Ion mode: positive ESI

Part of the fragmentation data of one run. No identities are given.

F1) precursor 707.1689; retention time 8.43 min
mz,intensity
707.167,100
703.545,5
658.810,4
646.829,4
644.007,4
615.804,4
491.671,4
474.075,4
449.007,4
430.210,4
373.097,10
357.072,7
355.079,4
339.321,4
310.279,4
287.019,4
255.146,3
233.077,4
223.051,4
195.140,5
190.988,4
178.900,3

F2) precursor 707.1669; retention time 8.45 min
mz,intensity
707.175,100
704.293,6
646.832,6
547.353,6
452.754,7
452.708,6
448.129,7
442.863,6
394.911,6
373.090,6
372.106,12
371.088,6
361.024,6
356.081,6
343.163,8
342.782,6
301.053,6
299.056,7
286.006,6
267.021,8
258.853,9
223.064,9

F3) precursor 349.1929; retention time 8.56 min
mz,intensity
347.171,100
311.216,42
306.151,57
263.190,50

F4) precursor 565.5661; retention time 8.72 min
mz,intensity
565.571,100
367.846,4
341.154,3
331.207,3
328.367,4
328.345,4
327.331,8
311.317,18
310.352,3
310.313,53
309.329,10
300.310,5
299.304,15
284.288,3
283.285,18
282.280,67
282.246,3
281.296,15
279.192,3
184.984,4
124.084,3
95.088,3

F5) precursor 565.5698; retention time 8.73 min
mz,intensity
565.566,100
440.070,3
406.865,3
327.338,34
319.005,2
311.316,29
311.152,3
310.311,57
309.329,14
307.199,2
300.321,4
299.307,17
286.120,3
283.281,16
282.277,58
281.296,14
281.114,4
232.100,3
209.041,3
182.896,3
117.092,3
97.077,2

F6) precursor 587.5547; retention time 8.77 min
mz,intensity
587.548,100
586.053,11
585.484,8
532.300,5
525.862,4
475.230,5
471.319,3
470.948,5
421.172,3
403.760,3
321.152,4
266.023,3
248.859,6
244.839,4
243.943,4
223.091,5
213.167,3
198.184,4
180.903,3
144.051,6
128.009,6
82.943,6

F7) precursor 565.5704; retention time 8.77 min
mz,intensity
565.565,100
563.310,1
522.037,2
507.417,2
413.227,2
342.790,2
328.337,4
327.336,11
311.312,7
310.309,36
309.326,14
300.837,2
300.313,2
299.304,10
285.813,2
285.278,2
283.323,2
283.281,7
282.280,65
281.295,11
184.885,1
142.117,2

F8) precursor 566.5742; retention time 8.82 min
mz,intensity
566.574,73
565.023,4
547.570,4
520.940,4
513.245,5
500.740,4
328.335,6
327.341,29
321.031,3
311.311,10
310.313,59
309.329,16
299.303,13
298.904,4
284.811,4
284.285,3
283.282,20
282.280,100
281.296,28
230.950,3
203.045,4
184.876,3

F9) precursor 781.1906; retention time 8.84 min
mz,intensity
781.182,100
625.418,5
612.286,5
604.303,5
576.577,5
556.398,6
478.814,5
469.714,5
445.669,7
445.113,5
430.091,10
373.096,5
372.104,7
371.108,13
299.065,6
297.086,6
247.064,8
243.852,5
225.046,5
164.911,5
142.947,8
107.965,12

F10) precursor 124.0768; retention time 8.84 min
mz,intensity
96.081,66
84.061,81
83.059,100

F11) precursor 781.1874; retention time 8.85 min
mz,intensity
781.189,100
779.473,4
614.728,4
504.112,6
447.146,4
446.111,4
445.116,8
374.083,5
373.122,4
372.088,4
371.098,7
369.200,4
357.072,7
355.070,6
299.063,5
297.081,5
267.994,4
225.054,6
184.081,4
155.112,4
155.079,7
108.088,4

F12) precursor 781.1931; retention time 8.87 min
mz,intensity
781.184,100
779.544,8
762.013,6
745.840,5
616.032,6
448.123,5
445.218,7
430.105,5
372.111,5
360.056,5
358.418,6
356.065,5
301.064,6
300.074,5
299.085,6
297.082,5
286.014,11
249.076,7
241.066,5
218.148,7
217.104,9
184.891,5

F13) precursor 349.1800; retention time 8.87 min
mz,intensity
349.184,100
347.276,7
347.165,9
347.025,7
333.262,5
333.094,6
328.250,6
310.347,10
291.187,5
270.092,6
193.863,5
187.067,6
182.057,13

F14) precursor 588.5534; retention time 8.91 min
mz,intensity
588.562,100
567.573,22
567.335,13
531.273,21
420.831,17
333.266,19
311.942,15
283.149,20
269.037,16
205.065,19
190.903,13
170.081,15
109.037,24
108.076,52
83.029,24

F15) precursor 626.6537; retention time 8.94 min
mz,intensity
625.034,8
624.033,41
623.035,100
542.021,8
541.006,9
528.966,7
476.999,4
458.978,4
456.994,7
455.992,5
435.978,4
414.991,5
372.968,4
349.966,4
331.949,5
311.946,4
287.952,8
246.921,7
227.923,5
190.903,13
184.891,5
170.968,4

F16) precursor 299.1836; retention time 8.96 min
mz,intensity
299.182,100
297.161,15
211.073,9
184.877,6
169.120,9

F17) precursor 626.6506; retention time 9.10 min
mz,intensity
625.040,6
624.429,3
624.036,25
623.034,100
622.016,4
560.017,3
541.016,5
540.022,4
478.995,6
456.979,4
455.991,3
417.960,3
415.967,5
413.971,3
393.972,5
353.952,3
274.932,3
248.923,4
247.932,3
246.917,3
245.936,5
190.903,13

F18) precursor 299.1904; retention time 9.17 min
mz,intensity
286.100,40
284.190,43
259.116,55
253.876,52
253.176,100
251.225,48
142.977,60
109.100,62

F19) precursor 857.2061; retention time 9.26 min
mz,intensity
857.210,75
855.210,100
837.384,7
814.276,7
719.791,7
526.744,8
523.132,7
505.923,7
421.179,8
420.188,8
410.865,6
351.179,7
331.841,7
299.059,13
286.061,8
286.033,6
223.066,15
211.098,7
191.900,12
190.907,7
190.885,7
166.100,8

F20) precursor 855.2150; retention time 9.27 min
mz,intensity
855.205,100
816.215,6
777.192,6
689.152,5
454.734,9
447.115,10
446.137,6
445.127,11
384.732,8
373.091,13
372.102,15
356.086,6
355.070,7
348.788,8
300.065,7
299.062,7
298.076,8
286.017,7
225.036,7
224.055,6
223.061,12
190.905,9

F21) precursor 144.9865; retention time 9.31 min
mz,intensity
144.984,11
132.956,6
131.961,13
121.967,100

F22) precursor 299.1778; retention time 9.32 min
mz,intensity
297.314,78
284.068,70
257.940,57
257.263,51
256.265,100
253.176,68
238.104,49
233.902,73
225.116,46
200.161,49
161.108,59
159.118,73
157.068,62
90.978,46

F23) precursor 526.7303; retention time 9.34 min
mz,intensity
525.006,10
523.617,6
497.003,10
482.871,5
461.312,6
359.034,6
314.868,5
307.198,6
305.143,6
241.170,8
226.923,6
208.913,23
203.054,12
191.922,6
190.901,100
173.079,7
137.058,9
123.042,9

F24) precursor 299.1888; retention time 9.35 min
mz,intensity
299.186,100
297.238,4
283.175,4
255.113,4
251.925,6
240.154,4
235.065,4
221.131,4
185.894,6
183.137,5
142.127,6

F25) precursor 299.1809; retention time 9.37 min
mz,intensity
299.184,100
297.238,5
270.887,4
257.149,4
255.170,8
235.897,9
229.925,4
228.163,6
213.121,5
137.135,4

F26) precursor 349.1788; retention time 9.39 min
mz,intensity
349.183,100
347.173,12
331.287,3
324.159,4
283.899,3
271.168,4
261.146,3
236.927,4
141.167,5

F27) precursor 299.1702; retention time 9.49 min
mz,intensity
257.268,53
253.133,75
208.994,56
188.122,56
184.888,66
151.082,53
121.103,69
90.977,78
85.996,81
83.086,100

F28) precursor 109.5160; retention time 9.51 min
mz,intensity
97.008,69
93.071,25
88.005,100

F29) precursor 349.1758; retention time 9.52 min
mz,intensity
347.185,59
347.156,41
347.056,54
333.213,100
316.203,54
308.354,46
291.131,39
203.054,50
180.877,70
129.983,67

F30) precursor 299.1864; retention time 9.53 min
mz,intensity
297.252,53
297.167,50
292.970,53
284.162,74
267.160,55
258.183,76
253.184,100
218.007,42
214.071,55
197.095,53
157.120,63
151.147,53
145.101,50
109.059,63
90.976,66
